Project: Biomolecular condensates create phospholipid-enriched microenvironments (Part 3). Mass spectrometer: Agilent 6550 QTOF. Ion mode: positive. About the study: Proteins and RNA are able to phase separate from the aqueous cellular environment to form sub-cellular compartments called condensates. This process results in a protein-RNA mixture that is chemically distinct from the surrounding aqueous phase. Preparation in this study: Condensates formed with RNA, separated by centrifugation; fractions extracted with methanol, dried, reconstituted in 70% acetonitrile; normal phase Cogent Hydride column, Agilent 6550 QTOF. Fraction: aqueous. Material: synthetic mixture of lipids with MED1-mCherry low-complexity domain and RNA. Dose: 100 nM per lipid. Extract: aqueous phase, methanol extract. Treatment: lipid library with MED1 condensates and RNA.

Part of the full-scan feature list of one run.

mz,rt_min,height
339.038,18.44,3.6e3
271.199,18.44,3.6e3
203.143,18.44,3.2e3
123.081,18.44,2.9e3
278.266,18.44,2.7e3
636.941,18.44,2.7e3
361.162,18.44,2.5e3
148.998,18.44,2.4e3
658.964,18.44,2.2e3
193.085,18.44,2.1e3
305.282,18.44,2.0e3
245.150,18.44,2.0e3
277.144,18.45,1.9e4
281.173,18.45,7.8e3
251.162,18.45,5.1e3
345.201,18.45,3.6e3
331.260,18.45,3.0e3
207.137,18.45,2.4e3
230.175,18.45,2.4e3
270.142,18.45,2.2e3
319.152,18.45,2.2e3
295.261,18.45,2.1e3
349.191,18.47,1.0e4
289.244,18.47,4.0e3
193.122,18.47,2.9e3
306.263,18.47,2.3e3
1031.152,18.47,2.2e3
455.311,18.47,2.2e3
191.143,18.47,2.1e3
345.275,18.47,2.1e3
401.300,18.47,2.1e3
317.284,18.47,2.0e3
300.166,18.49,1.7e4
235.132,18.49,7.2e3
258.949,18.49,5.7e3
111.090,18.49,3.0e3
286.238,18.49,2.9e3
243.937,18.49,2.7e3
171.102,18.49,2.5e3
250.186,18.49,2.3e3
270.174,18.49,2.2e3
451.231,18.49,1.9e3
218.139,18.49,1.8e3
357.128,18.50,5.3e3
391.284,18.50,4.5e3
287.232,18.50,3.8e3
346.172,18.50,2.9e3
268.161,18.50,2.5e3
336.183,18.50,2.4e3
360.322,18.50,2.0e3
359.184,18.52,4.8e3
281.248,18.52,3.6e3
377.303,18.52,2.3e3
291.157,18.54,2.2e4
269.209,18.54,1.1e4
302.147,18.54,7.8e3
366.096,18.54,3.1e3
317.172,18.55,2.3e4
307.300,18.55,7.4e3
199.174,18.55,6.4e3
365.135,18.55,5.1e3
287.198,18.55,4.4e3
264.197,18.55,4.4e3
213.112,18.55,3.4e3
211.132,18.55,3.1e3
298.243,18.55,2.7e3
305.246,18.57,5.4e3
253.216,18.57,3.9e3
179.070,18.57,2.6e3
301.250,18.57,2.6e3
312.988,18.57,2.2e3
223.095,18.59,9.2e3
304.900,18.59,5.6e3
331.222,18.59,3.6e3
487.303,18.59,3.2e3
342.198,18.59,3.0e3
421.333,18.59,3.0e3
286.209,18.59,2.8e3
233.190,18.59,2.6e3
341.307,18.59,2.6e3
397.268,18.59,2.4e3
300.221,18.59,2.2e3
115.039,18.59,2.2e3
292.231,18.59,1.9e3
255.158,18.60,6.5e3
275.166,18.60,4.2e3
259.166,18.60,3.5e3
292.192,18.60,3.4e3
385.132,18.60,3.2e3
270.172,18.60,2.8e3
319.938,18.60,2.3e3
176.139,18.62,9.7e3
281.209,18.62,3.9e3
313.273,18.62,3.5e3
373.268,18.62,2.7e3
411.358,18.62,2.5e3
387.252,18.62,2.4e3
106.086,18.64,1.9e4
321.240,18.64,5.9e3
243.196,18.64,3.8e3
365.193,18.64,3.6e3
227.128,18.64,3.5e3
153.091,18.64,3.5e3
344.223,18.64,3.2e3
207.174,18.64,3.1e3
232.155,18.64,3.0e3
267.230,18.64,2.8e3
303.228,18.64,2.8e3
292.276,18.64,2.4e3
285.131,18.64,2.3e3
317.284,18.64,2.1e3
256.263,18.64,1.9e3
198.159,18.65,7.5e3
280.162,18.65,6.9e3
273.179,18.65,4.6e3
716.493,18.65,4.5e3
358.223,18.65,4.5e3
349.306,18.65,3.7e3
155.107,18.65,3.0e3
195.064,18.65,3.0e3
314.269,18.65,2.6e3
243.167,18.65,2.5e3
199.096,18.65,2.3e3
208.133,18.65,2.2e3
308.190,18.65,2.2e3
298.205,18.65,2.2e3
207.137,18.65,2.1e3
280.207,18.67,3.2e3
239.090,18.67,3.0e3
181.085,18.67,2.7e3
270.143,18.67,2.6e3
266.181,18.67,2.3e3
387.285,18.67,2.3e3
331.188,18.69,1.5e4
318.177,18.69,5.1e3
263.126,18.69,4.3e3
195.137,18.69,3.7e3
102.055,18.69,3.2e3
215.165,18.69,3.0e3
253.245,18.69,2.9e3
209.079,18.70,1.2e4
322.914,18.70,6.9e3
251.127,18.70,6.0e3
255.194,18.70,5.4e3
355.293,18.70,4.7e3
275.126,18.70,3.9e3
109.101,18.70,3.8e3
923.013,18.70,3.2e3
201.112,18.70,3.2e3
163.040,18.72,4.4e3
275.257,18.72,3.9e3
204.121,18.72,3.7e3
363.321,18.72,3.0e3
415.243,18.72,2.5e3
217.120,18.72,2.4e3
657.360,18.72,2.4e3
354.284,18.72,2.4e3
262.143,18.72,2.0e3
335.180,18.74,1.1e4
249.184,18.74,9.3e3
341.274,18.74,4.9e3
357.273,18.74,4.0e3
363.252,18.74,3.5e3
88.075,18.74,3.5e3
303.269,18.74,3.4e3
239.199,18.74,2.8e3
537.024,18.74,2.6e3
119.086,18.75,1.0e4
337.235,18.75,7.0e3
355.224,18.75,4.7e3
282.279,18.75,4.7e3
229.180,18.75,3.5e3
129.065,18.75,3.4e3
253.107,18.75,3.3e3
264.243,18.75,3.1e3
239.126,18.77,6.6e3
211.095,18.77,4.5e3
191.107,18.77,3.7e3
219.103,18.77,3.4e3
462.362,18.77,3.2e3
386.260,18.77,3.2e3
345.238,18.77,2.7e3
297.278,18.79,3.8e3
235.203,18.79,3.5e3
428.284,18.79,3.4e3
317.057,18.80,7.1e3
313.144,18.80,4.6e3
174.077,18.80,3.5e3
227.201,18.82,7.9e3
223.129,18.82,5.2e3
229.143,18.82,3.9e3
253.178,18.82,3.8e3
227.159,18.84,8.3e3
143.118,18.84,6.8e3
299.226,18.84,6.6e3
238.143,18.84,4.4e3
354.240,18.84,3.8e3
210.193,18.84,3.7e3
269.174,18.85,8.4e3
296.211,18.85,6.9e3
165.091,18.85,4.6e3
331.151,18.87,8.6e3
303.199,18.87,6.2e3
273.218,18.87,4.8e3
291.230,18.88,6.6e3
301.213,18.88,4.9e3
413.270,18.90,5.6e3
340.214,18.90,5.0e3
674.463,18.92,4.6e3
267.195,18.93,5.7e3
265.179,19.00,9.5e3
205.086,19.00,7.6e3
189.087,19.00,6.6e3
236.172,19.00,6.1e3
345.117,19.03,1.9e4
138.091,19.07,1.7e4
412.281,19.07,1.1e4
277.251,19.12,8.8e3
341.199,19.13,7.1e3
407.073,19.15,1.1e4
177.088,19.15,8.2e3
328.112,19.17,2.0e4
309.042,19.20,1.1e4
261.110,19.20,7.5e3
267.158,19.21,9.4e3
241.216,19.27,8.2e3
269.174,19.28,7.9e3
215.128,19.32,9.0e3
323.185,19.32,8.5e3
342.227,19.41,7.4e3
205.086,19.46,7.4e3
169.086,19.46,7.3e3
332.103,19.48,1.4e4
177.088,19.48,7.4e3
269.174,19.55,7.9e3
420.332,19.70,8.6e3
327.209,19.71,1.3e4
342.227,19.71,7.6e3
261.109,19.75,8.9e3
257.176,19.78,6.8e3
313.195,19.79,8.8e3
303.199,19.84,7.3e3
291.195,19.91,6.7e3
318.087,19.93,7.9e3
163.039,19.94,7.8e3
177.088,19.96,7.1e3
165.054,20.12,9.0e3
328.212,20.44,9.8e3
267.159,20.59,8.8e3
327.212,20.62,9.7e3
169.086,20.64,9.0e3
249.221,20.70,1.1e4
328.212,20.70,9.3e3
239.164,20.74,1.0e4
385.091,20.80,1.4e4
265.253,21.00,1.1e4
249.184,21.02,9.6e3
171.135,21.05,9.9e3
132.065,21.07,1.9e4
367.171,21.18,1.8e4
379.182,21.41,1.6e4
328.212,21.52,9.6e3
249.184,21.52,9.5e3
327.206,21.61,1.0e4
461.358,21.65,1.4e4
249.184,22.16,1.2e4
249.220,22.52,1.2e4
327.205,22.59,1.3e4
381.238,22.67,1.3e4
267.158,22.67,1.1e4
327.213,22.74,1.1e4
306.129,22.85,2.7e4
399.248,22.85,2.4e4
427.280,22.89,1.3e4
249.220,22.90,1.1e4
518.900,22.95,1.2e4
353.239,22.97,2.8e4
312.986,23.00,2.5e4
267.158,23.02,1.3e4
138.090,23.10,1.4e4
367.221,23.12,2.6e4
249.219,23.12,1.1e4
513.945,23.14,1.4e4
327.998,23.18,3.0e4
314.983,23.18,2.0e4
332.953,23.18,1.4e4
164.127,23.22,3.6e4
236.005,23.23,1.8e4
171.133,23.23,1.4e4
315.981,23.23,1.2e4
299.161,23.32,1.5e4
344.113,23.38,1.4e4
253.140,23.43,2.8e4
249.181,23.43,1.4e4
279.156,23.47,2.9e4
115.036,23.47,1.6e4
357.989,23.48,1.8e4
155.069,23.48,1.4e4
132.062,23.50,1.5e4
169.082,23.57,3.4e4
267.119,23.57,1.5e4
138.089,23.58,1.4e4
204.112,23.58,1.4e4
249.220,23.60,1.3e4
314.092,23.61,2.8e4
209.149,23.61,1.5e4
328.211,23.63,1.3e4
323.134,23.68,3.2e4
236.004,23.68,1.6e4
310.121,23.73,2.8e4
239.163,23.80,2.1e4
249.105,23.81,3.3e4
327.208,23.85,1.3e4
236.170,23.86,2.2e4
236.004,23.91,1.3e4
267.156,24.06,1.3e4
239.161,24.26,2.1e4
249.106,24.29,3.6e4
236.094,24.34,1.3e4
236.004,24.34,1.2e4
327.202,24.51,1.3e4
327.209,24.76,1.5e4
352.154,24.91,1.3e4
327.207,24.95,1.6e4
175.110,25.00,9.3e3
219.102,25.10,7.5e3
317.082,25.17,2.0e4
240.960,25.19,7.3e3
259.199,25.20,1.2e4
265.212,25.20,6.6e3
345.114,25.22,6.2e3
275.234,25.27,6.9e3
344.113,25.29,3.3e4
275.254,25.29,6.6e3
173.088,25.29,5.3e3
316.163,25.30,6.9e3
332.102,25.30,5.5e3
81.029,25.30,4.4e3
313.194,25.32,1.2e4
245.187,25.32,1.2e4
109.064,25.32,5.7e3
305.268,25.32,4.9e3
427.279,25.34,1.4e4
259.199,25.34,1.3e4
301.140,25.34,8.9e3
278.260,25.34,4.7e3
265.213,25.35,6.4e3
271.197,25.35,5.5e3
328.110,25.37,6.5e3
331.186,25.39,1.5e4
241.214,25.39,1.4e4
267.193,25.39,9.6e3
334.169,25.39,8.9e3
64.014,25.39,6.5e3
240.165,25.39,5.3e3
285.135,25.39,3.5e3
327.208,25.40,1.8e4
239.126,25.40,1.1e4
214.088,25.40,1.1e4
340.213,25.40,8.5e3
316.160,25.40,8.0e3
317.171,25.40,7.5e3
258.174,25.40,7.2e3
344.216,25.40,6.3e3
173.085,25.40,5.1e3
327.258,25.40,4.7e3
243.194,25.40,3.8e3
155.031,25.42,8.4e3
253.245,25.42,5.4e3
223.094,25.42,4.6e3
313.244,25.42,4.6e3
367.990,25.42,4.4e3
258.241,25.42,3.5e3
421.336,25.42,3.4e3
209.078,25.43,1.6e4
287.234,25.43,8.5e3
261.220,25.43,8.0e3
281.247,25.43,7.3e3
273.181,25.43,5.8e3
247.164,25.43,5.8e3
244.190,25.43,3.6e3
363.172,25.43,3.4e3
149.095,25.43,3.1e3
273.218,25.45,1.5e4
351.077,25.45,1.5e4
227.126,25.45,6.6e3
259.167,25.45,6.0e3
291.160,25.45,5.1e3
185.116,25.45,4.4e3
197.116,25.45,4.3e3
256.262,25.45,4.0e3
215.093,25.45,3.6e3
105.032,25.45,3.5e3
229.087,25.47,6.5e3
301.173,25.47,5.4e3
199.132,25.47,4.0e3
99.079,25.47,3.9e3
373.058,25.47,3.5e3
150.025,25.47,3.1e3
359.223,25.47,2.6e3
